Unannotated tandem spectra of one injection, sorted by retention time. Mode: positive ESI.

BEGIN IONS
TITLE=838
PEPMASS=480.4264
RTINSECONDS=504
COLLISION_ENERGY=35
383.9694 31
391.0259 30
418.9397 43
434.2424 24
435.1911 45
462.3421 100
463.2723 25
END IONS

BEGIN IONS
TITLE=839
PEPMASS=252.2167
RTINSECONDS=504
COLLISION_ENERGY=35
149.8348 2
150.9711 11
189.0581 3
207.0722 100
209.8854 4
210.8938 16
220.0068 2
224.0366 8
228.8721 4
234.0651 23
235.1355 5
237.1181 3
END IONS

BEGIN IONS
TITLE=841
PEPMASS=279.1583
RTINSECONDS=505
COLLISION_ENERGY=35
94.9691 4
148.9373 39
160.9252 3
167.0739 9
187.1086 9
200.8688 9
204.2043 16
204.9100 100
206.7944 4
219.1353 3
220.9062 4
223.0565 3
233.0508 11
237.1747 9
237.9233 17
250.9261 6
261.0969 52
262.1369 3
END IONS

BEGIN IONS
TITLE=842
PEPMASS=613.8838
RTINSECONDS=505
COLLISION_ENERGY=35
356.3118 35
357.0118 100
359.1926 41
454.8379 56
470.1422 63
515.6999 21
546.1188 33
553.7928 37
570.8629 62
END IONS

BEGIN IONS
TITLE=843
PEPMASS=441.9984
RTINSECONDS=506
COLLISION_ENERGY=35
191.0579 21
236.9731 15
259.8325 12
289.1755 23
300.0064 13
313.0767 38
315.1117 28
362.0381 23
369.8532 13
382.3775 18
386.7673 19
395.9757 84
401.0017 36
417.9636 39
423.9686 100
END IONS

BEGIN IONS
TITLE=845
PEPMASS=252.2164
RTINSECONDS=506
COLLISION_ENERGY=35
133.0968 4
134.0730 3
139.9528 4
151.0961 6
172.0110 3
178.1427 3
206.1390 7
207.1603 100
210.9445 31
224.2225 9
228.8996 6
234.1091 25
235.0745 10
END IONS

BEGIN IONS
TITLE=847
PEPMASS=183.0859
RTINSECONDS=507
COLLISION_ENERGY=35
123.0311 3
128.9621 3
141.8889 100
147.0716 20
164.9059 32
END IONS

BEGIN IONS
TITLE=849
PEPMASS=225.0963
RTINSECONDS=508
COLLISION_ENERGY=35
100.0806 4
104.9691 5
108.8442 4
118.8813 2
146.8406 9
151.0021 3
165.1402 6
167.0438 5
179.1430 15
182.9059 7
183.9461 46
189.1781 15
206.9780 100
208.0977 18
209.0621 20
END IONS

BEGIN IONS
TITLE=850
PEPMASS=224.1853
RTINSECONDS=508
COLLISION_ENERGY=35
163.9782 4
164.9584 3
178.1345 7
180.0235 2
182.8407 100
195.9692 5
200.8303 9
204.0115 4
206.0351 9
207.0798 79
208.1205 18
END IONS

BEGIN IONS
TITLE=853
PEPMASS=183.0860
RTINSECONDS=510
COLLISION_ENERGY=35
123.0789 3
128.9671 4
141.9570 100
147.0251 21
165.0508 37
END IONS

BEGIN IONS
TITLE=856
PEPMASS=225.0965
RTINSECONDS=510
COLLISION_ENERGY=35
100.0622 4
104.9390 11
108.9972 6
111.1109 3
147.1334 7
151.1362 3
152.9399 4
154.9955 5
165.1615 4
179.0765 18
182.9058 18
183.9194 56
188.9971 9
197.1672 10
207.0098 100
208.0874 24
208.9960 29
211.1465 3
END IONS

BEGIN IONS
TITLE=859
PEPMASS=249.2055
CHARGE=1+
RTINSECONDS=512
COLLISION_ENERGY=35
100.9630 8
114.8985 37
116.9122 13
173.1309 100
174.9758 9
191.0708 2
193.0757 3
202.9757 2
231.0144 15
END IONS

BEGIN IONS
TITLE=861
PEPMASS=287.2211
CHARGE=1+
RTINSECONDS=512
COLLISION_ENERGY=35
160.9283 16
171.1924 17
174.9920 62
186.9834 16
198.8700 11
201.2055 28
203.1053 100
212.7582 14
215.0790 21
222.8952 21
225.0543 30
231.1591 21
238.2279 14
241.1227 11
259.1681 33
262.9332 17
269.2418 84
270.1903 15
END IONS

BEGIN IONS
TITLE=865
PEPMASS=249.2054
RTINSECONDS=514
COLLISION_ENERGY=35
100.9619 5
114.9782 34
116.8959 13
172.9526 100
175.1574 6
203.0150 3
220.9760 2
231.0523 12
END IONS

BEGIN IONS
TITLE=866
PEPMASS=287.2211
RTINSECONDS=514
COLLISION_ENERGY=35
109.0743 7
111.0562 12
174.9906 29
199.1125 23
203.0641 100
213.0282 7
215.1188 15
223.1967 12
224.9821 47
228.9091 6
241.1416 24
246.0274 7
246.9821 8
249.8389 6
251.3102 15
259.1114 21
269.2020 61
270.2266 12
END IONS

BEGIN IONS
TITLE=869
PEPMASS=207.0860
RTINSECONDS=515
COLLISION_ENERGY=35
69.0229 3
82.8892 2
88.9495 21
100.9949 3
119.0220 2
128.9576 12
133.0115 45
137.0007 2
145.0698 31
146.9209 12
151.0589 100
160.9746 6
176.0449 3
179.1052 4
189.0079 56
END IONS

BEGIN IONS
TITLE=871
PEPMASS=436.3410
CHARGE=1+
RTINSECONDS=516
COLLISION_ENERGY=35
148.8875 2
390.3942 14
391.0887 100
END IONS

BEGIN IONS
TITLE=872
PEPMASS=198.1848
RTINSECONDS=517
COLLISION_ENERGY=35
68.9874 46
72.0418 19
78.9360 25
81.0149 43
82.9538 100
86.0806 16
92.9868 35
95.0199 54
97.0075 96
107.0209 52
109.0275 14
110.8916 48
113.9307 23
120.9546 56
125.0062 20
128.0316 30
163.1791 17
179.9993 32
END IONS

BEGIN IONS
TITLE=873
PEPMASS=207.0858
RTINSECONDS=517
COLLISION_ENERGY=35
69.0020 2
88.8825 20
106.9978 4
111.0292 4
118.9961 2
128.9955 15
133.0540 52
145.0508 43
146.8996 11
151.0115 100
160.9384 5
163.1021 2
176.0984 3
179.0894 3
188.9504 62
END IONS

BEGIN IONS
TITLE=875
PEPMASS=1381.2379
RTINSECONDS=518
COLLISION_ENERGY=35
1345.5505 100
END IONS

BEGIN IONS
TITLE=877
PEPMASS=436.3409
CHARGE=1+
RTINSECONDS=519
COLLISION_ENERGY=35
148.8703 4
390.4062 12
391.1263 100
END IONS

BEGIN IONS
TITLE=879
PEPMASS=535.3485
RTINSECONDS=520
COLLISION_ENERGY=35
265.0966 3
266.9032 11
281.1230 42
519.2812 100
END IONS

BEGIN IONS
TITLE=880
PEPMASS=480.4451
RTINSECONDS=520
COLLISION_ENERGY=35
286.8978 13
435.3017 100
439.2624 42
443.8078 32
460.7767 100
461.7186 55
462.9901 15
END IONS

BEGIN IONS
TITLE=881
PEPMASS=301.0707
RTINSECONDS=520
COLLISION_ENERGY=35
260.0572 3
282.7889 4
286.0396 100
287.0965 7
END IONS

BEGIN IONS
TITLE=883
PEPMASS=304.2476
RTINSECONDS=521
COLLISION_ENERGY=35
199.0548 6
218.8497 3
230.1974 5
245.2886 5
257.9151 9
258.9692 8
262.9474 64
263.9706 13
276.0345 2
285.9879 10
286.7508 100
END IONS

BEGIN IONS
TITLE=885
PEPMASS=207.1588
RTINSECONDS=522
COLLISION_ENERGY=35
88.9967 19
111.0163 6
128.8975 10
133.0404 47
145.0391 29
147.0194 9
151.0269 100
163.0011 2
165.9474 2
176.0840 2
179.0088 5
189.0632 49
END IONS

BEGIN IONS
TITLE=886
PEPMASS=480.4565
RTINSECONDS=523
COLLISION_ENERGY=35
407.3665 16
416.9614 16
420.0161 13
420.9093 23
422.9845 10
434.0599 28
434.9301 12
439.5353 37
444.4524 42
457.7519 25
462.1590 100
463.0081 48
END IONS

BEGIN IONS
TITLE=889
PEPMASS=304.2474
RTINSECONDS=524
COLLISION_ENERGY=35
97.0890 3
113.0056 4
198.9922 7
223.9708 5
240.1401 2
241.1736 4
244.9341 4
258.0412 7
258.9195 17
260.9540 3
262.8673 100
263.9379 21
268.2878 4
274.1346 4
276.0475 3
280.6888 8
287.1000 63
289.1367 9
END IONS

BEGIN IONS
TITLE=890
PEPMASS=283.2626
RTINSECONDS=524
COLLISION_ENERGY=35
92.9902 6
95.0230 21
97.0240 9
109.1384 11
121.0107 14
123.0589 9
135.0118 31
149.0851 28
163.1454 7
165.0943 8
177.1291 7
191.1683 6
236.9877 61
247.1120 39
254.9291 9
265.1496 100
265.9891 7
267.0431 11
END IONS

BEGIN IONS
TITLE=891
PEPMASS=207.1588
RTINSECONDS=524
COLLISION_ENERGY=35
68.9551 2
82.9989 3
88.9908 26
111.0036 2
123.0824 2
128.9843 8
133.0166 58
145.0046 37
146.9317 11
151.0376 100
160.9434 4
165.0949 3
176.1335 3
179.0153 3
189.0005 57
191.0639 3
END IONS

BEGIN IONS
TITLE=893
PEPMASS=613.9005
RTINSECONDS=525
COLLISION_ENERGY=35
358.0323 30
452.3797 39
549.9769 100
560.1108 54
587.6603 37
596.1356 41
597.1149 31
END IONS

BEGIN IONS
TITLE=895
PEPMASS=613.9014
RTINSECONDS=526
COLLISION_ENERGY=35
223.2113 21
280.9492 11
475.9861 40
484.0703 66
505.2477 100
554.9592 12
590.9331 51
595.7372 34
597.1292 27
608.7377 16
END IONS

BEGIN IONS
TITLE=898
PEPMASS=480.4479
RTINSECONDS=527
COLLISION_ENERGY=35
283.7672 30
420.8835 67
433.9801 86
434.8894 100
435.8836 21
439.7296 54
445.0685 41
449.7639 26
451.8938 91
457.3312 70
462.1381 79
463.0652 43
END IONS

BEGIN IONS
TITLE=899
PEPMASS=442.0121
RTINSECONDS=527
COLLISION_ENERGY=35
217.2701 39
231.1314 25
362.0854 22
378.1279 60
396.1568 96
400.7461 100
413.9239 64
421.8212 30
424.2077 17
424.8260 12
END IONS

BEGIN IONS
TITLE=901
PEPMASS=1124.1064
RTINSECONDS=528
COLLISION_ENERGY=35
647.8848 100
780.0632 85
992.2385 42
END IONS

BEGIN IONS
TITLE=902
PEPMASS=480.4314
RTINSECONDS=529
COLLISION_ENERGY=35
275.2533 35
384.1589 69
421.4551 94
438.3213 83
456.7318 100
462.1214 41
END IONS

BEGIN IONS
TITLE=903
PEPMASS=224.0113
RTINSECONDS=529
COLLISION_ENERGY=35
164.9766 3
178.0293 9
180.0530 3
182.9140 100
196.1027 2
200.8078 6
202.9635 2
206.1735 7
207.1727 44
208.0345 20
210.0767 4
END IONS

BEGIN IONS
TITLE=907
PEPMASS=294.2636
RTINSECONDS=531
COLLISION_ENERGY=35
249.0395 100
252.8992 3
266.9287 2
276.0336 4
END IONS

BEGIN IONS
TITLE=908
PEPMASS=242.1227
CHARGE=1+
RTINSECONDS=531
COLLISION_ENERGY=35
106.9542 5
135.0542 4
143.1509 3
145.9982 3
158.9542 4
164.1232 4
180.0422 5
182.0578 22
183.1421 14
184.2218 6
186.1941 6
196.1013 14
197.0909 4
198.1936 14
199.9989 21
200.9889 100
223.9652 39
224.9927 16
END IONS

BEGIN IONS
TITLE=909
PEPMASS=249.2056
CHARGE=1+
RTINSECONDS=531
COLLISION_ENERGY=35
114.9633 39
115.9991 30
117.0387 7
135.9996 4
172.9574 28
174.0550 100
176.1519 11
180.1702 27
185.9632 7
190.0241 13
191.1763 9
194.2270 4
203.9761 31
208.8808 62
222.0792 15
226.8580 11
232.1103 44
233.0560 7
END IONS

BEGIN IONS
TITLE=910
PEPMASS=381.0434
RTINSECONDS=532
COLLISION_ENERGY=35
219.1219 5
237.0643 8
251.2961 9
255.2172 9
271.1104 12
274.9169 10
281.2958 7
284.7906 7
316.9521 4
321.9003 29
334.8307 14
335.7447 4
339.8715 100
362.1419 5
363.0002 86
364.9918 5
366.1547 14
372.1485 54
END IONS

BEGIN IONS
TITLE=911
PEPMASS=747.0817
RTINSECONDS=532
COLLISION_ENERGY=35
599.1772 49
700.5959 78
729.9164 100
END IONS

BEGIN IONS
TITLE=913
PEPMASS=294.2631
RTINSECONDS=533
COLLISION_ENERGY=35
249.0016 100
252.9530 3
275.9729 2
END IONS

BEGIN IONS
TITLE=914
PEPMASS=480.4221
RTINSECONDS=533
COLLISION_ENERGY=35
191.1564 44
203.1521 22
372.9347 13
381.7377 26
391.9881 39
420.7852 33
423.1355 40
433.8706 100
435.1023 14
438.7264 24
443.9302 14
448.8784 13
459.5526 35
461.7403 41
END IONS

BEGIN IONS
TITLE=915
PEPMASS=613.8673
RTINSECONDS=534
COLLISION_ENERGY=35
282.1952 40
345.8616 23
359.0526 14
417.1572 22
421.1891 27
567.9859 100
572.7576 34
596.3346 59
597.5356 15
END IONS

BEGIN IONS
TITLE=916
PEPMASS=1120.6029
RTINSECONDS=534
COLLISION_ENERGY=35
890.2102 100
989.6307 39
990.3757 23
END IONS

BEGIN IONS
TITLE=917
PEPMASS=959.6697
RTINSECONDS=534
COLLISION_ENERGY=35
899.4694 100
END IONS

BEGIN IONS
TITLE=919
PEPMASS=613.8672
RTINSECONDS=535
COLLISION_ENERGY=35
269.2054 18
270.0709 34
287.1731 43
355.8042 32
356.9117 22
409.2897 45
515.8344 15
553.8480 30
580.0203 23
595.5597 37
596.2014 100
END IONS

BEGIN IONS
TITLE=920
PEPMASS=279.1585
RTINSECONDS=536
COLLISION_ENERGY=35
94.9821 3
123.1613 7
146.8520 2
149.0049 42
166.8861 18
204.2123 7
204.8443 100
215.1077 3
220.1094 3
221.1082 5
233.0816 4
238.0785 7
243.2802 7
249.2699 3
251.0304 3
256.2155 2
261.1931 25
END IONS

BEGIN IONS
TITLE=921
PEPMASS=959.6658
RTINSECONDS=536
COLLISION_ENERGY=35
782.7538 100
END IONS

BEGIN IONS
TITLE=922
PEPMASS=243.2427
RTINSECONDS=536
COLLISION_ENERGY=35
127.1410 8
141.9309 12
144.8796 8
152.9401 10
155.1052 7
169.0243 5
183.0925 14
196.9829 20
198.1547 100
198.9556 14
201.1830 22
202.0352 62
207.0086 11
214.9786 22
219.0910 5
222.9754 6
225.0385 84
226.0251 5
END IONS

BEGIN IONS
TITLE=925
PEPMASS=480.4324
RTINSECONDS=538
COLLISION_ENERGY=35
342.2583 65
420.9055 100
422.0269 31
450.8813 43
462.1661 57
463.2127 85
471.1951 50
END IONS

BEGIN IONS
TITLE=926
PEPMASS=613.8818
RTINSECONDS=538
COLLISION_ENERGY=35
281.0955 61
355.1010 32
356.1485 100
357.0695 96
357.8242 22
371.1796 29
491.0820 25
515.7433 20
571.1199 79
581.3545 55
596.5703 17
END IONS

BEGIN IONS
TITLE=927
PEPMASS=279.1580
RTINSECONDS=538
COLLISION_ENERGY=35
94.9819 3
107.0388 3
111.0519 4
135.0703 3
148.9390 49
163.0560 5
167.0826 12
195.1305 3
201.1353 5
203.1162 5
204.7809 100
219.0486 6
221.1307 12
223.0748 4
232.8602 14
243.0955 4
251.1252 7
260.9851 41
END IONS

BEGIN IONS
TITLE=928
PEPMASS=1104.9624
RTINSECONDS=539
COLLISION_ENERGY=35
1068.7426 100
END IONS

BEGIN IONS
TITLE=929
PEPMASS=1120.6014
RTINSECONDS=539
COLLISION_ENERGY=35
653.9961 51
678.0464 21
789.9225 32
890.1108 100
END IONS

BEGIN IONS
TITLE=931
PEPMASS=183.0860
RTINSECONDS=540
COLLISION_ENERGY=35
123.0259 3
128.9859 4
141.8796 100
146.9824 25
164.9996 39
END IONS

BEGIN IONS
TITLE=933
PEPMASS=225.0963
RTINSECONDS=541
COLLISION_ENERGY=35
98.9772 4
104.9100 16
123.0151 8
147.0328 13
155.2001 3
161.1110 6
162.8991 3
164.8959 6
165.9188 3
179.0332 7
181.0778 4
183.1415 17
183.9519 44
189.0376 19
207.0646 100
208.0910 24
209.0506 32
210.7852 3
END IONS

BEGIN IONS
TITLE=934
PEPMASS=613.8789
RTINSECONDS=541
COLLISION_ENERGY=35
249.9353 34
357.0097 35
358.0776 39
418.1129 40
447.2247 28
532.0713 29
567.3674 70
578.7875 43
595.8708 100
597.4908 38
598.9352 28
END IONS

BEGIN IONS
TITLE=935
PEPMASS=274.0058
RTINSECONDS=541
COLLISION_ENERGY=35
82.8891 11
122.1234 18
134.9507 22
163.1453 12
168.9649 9
193.1400 9
210.0855 24
226.1554 17
228.0623 50
232.9640 49
236.1335 18
237.2051 12
245.9678 24
246.8864 9
255.1750 55
256.0411 100
257.1286 43
260.1473 18
END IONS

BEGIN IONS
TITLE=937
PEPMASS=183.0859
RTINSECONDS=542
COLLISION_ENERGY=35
123.0675 2
129.0584 4
141.9617 100
146.9221 22
164.9707 38
END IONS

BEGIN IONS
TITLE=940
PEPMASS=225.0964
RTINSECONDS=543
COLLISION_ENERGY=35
104.9453 15
123.0104 6
147.0218 19
149.0431 4
162.8910 5
165.0027 8
168.9854 8
179.1285 14
180.8482 7
183.2269 31
183.9602 48
189.0383 20
197.0359 6
201.8368 6
207.0479 100
208.1516 23
209.0138 27
211.2352 6
END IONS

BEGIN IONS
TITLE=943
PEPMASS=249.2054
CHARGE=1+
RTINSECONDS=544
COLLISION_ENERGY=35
114.8610 36
116.9497 8
132.8957 2
172.9291 100
174.9903 8
193.0806 3
230.9431 13
END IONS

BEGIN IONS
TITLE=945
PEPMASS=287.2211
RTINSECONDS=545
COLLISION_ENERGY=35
156.9131 9
161.0083 30
174.9040 50
188.9704 21
199.1578 23
201.1010 11
202.0466 10
203.0890 100
211.0474 7
223.0536 32
224.9116 25
229.0299 12
241.0885 31
241.9213 8
245.9049 26
258.9694 19
269.0336 99
270.0285 21
END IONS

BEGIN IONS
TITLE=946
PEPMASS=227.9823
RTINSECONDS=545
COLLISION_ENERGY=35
186.9629 100
191.1065 2
209.0965 4
210.0620 4
END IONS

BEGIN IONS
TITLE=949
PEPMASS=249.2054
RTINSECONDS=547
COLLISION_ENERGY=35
100.9536 4
117.0321 13
173.1098 100
174.8447 8
193.0807 3
202.9277 3
231.1906 10
END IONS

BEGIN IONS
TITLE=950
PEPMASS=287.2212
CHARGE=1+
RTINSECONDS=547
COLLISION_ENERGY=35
111.0411 10
175.0002 18
189.1048 17
194.1561 7
199.1010 11
201.9249 12
203.0959 100
212.8556 17
223.0386 38
225.0197 27
229.1840 6
241.0507 14
246.0029 7
250.8802 12
255.2059 7
269.0742 71
270.8600 6
272.1220 15
END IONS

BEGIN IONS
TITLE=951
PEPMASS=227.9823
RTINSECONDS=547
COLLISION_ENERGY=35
186.8380 100
209.1638 4
210.0754 5
END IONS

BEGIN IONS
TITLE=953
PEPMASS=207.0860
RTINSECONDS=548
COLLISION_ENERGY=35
68.8888 2
82.8884 3
89.0015 23
100.9034 3
110.9953 3
123.0434 2
129.0007 12
133.0167 49
145.0906 34
146.8945 10
149.0949 2
150.9759 100
160.9437 3
164.9792 3
166.1801 3
176.1338 3
188.9832 54
END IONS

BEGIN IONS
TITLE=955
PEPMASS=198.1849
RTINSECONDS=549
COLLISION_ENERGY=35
68.9731 44
71.8988 15
79.0105 20
80.9800 46
82.9436 100
86.0144 14
92.9945 45
95.0367 47
96.9690 92
100.0241 36
107.0406 51
110.8460 45
113.9723 29
120.9481 56
124.9702 20
128.0319 23
163.1946 14
180.1083 23
END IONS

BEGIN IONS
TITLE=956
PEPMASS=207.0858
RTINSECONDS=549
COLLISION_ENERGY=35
68.9802 4
82.9922 3
88.8856 22
107.0420 3
111.0164 4
123.0764 2
128.8806 12
133.0233 46
145.1192 34
146.9717 12
149.1485 4
150.9937 100
161.0486 3
176.0631 4
177.0943 2
189.1048 52
190.7705 4
END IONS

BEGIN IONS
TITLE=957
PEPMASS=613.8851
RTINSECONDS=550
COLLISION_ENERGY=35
282.0831 47
484.3252 80
500.7838 46
513.7896 25
554.1946 54
567.2512 100
584.1738 40
596.6771 58
END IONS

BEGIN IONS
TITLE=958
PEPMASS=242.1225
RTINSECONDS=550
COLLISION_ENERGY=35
92.9964 3
95.0396 5
109.8454 14
111.0291 3
148.0087 3
152.8857 3
164.9933 4
181.9903 52
182.9437 92
187.2091 3
194.2017 4
196.0183 57
201.0304 100
205.9626 8
213.8566 22
224.0456 95
224.9317 34
232.1351 7
END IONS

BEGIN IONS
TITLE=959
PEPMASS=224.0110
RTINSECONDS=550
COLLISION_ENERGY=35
165.1044 3
177.9322 12
182.8133 100
195.1414 3
200.8328 9
205.2135 2
206.1638 8
207.0716 37
208.0663 17
END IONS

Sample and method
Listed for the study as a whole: Petroselinum crispum, blank sample
Mass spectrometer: LTQ-FT (Thermo Fisher Scientific)
Run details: organism: Petroselinum crispum; treatment: greenhouse grown; tissue: shoot; cultivar: Paramount
Project: LC-MS analysis of parsley
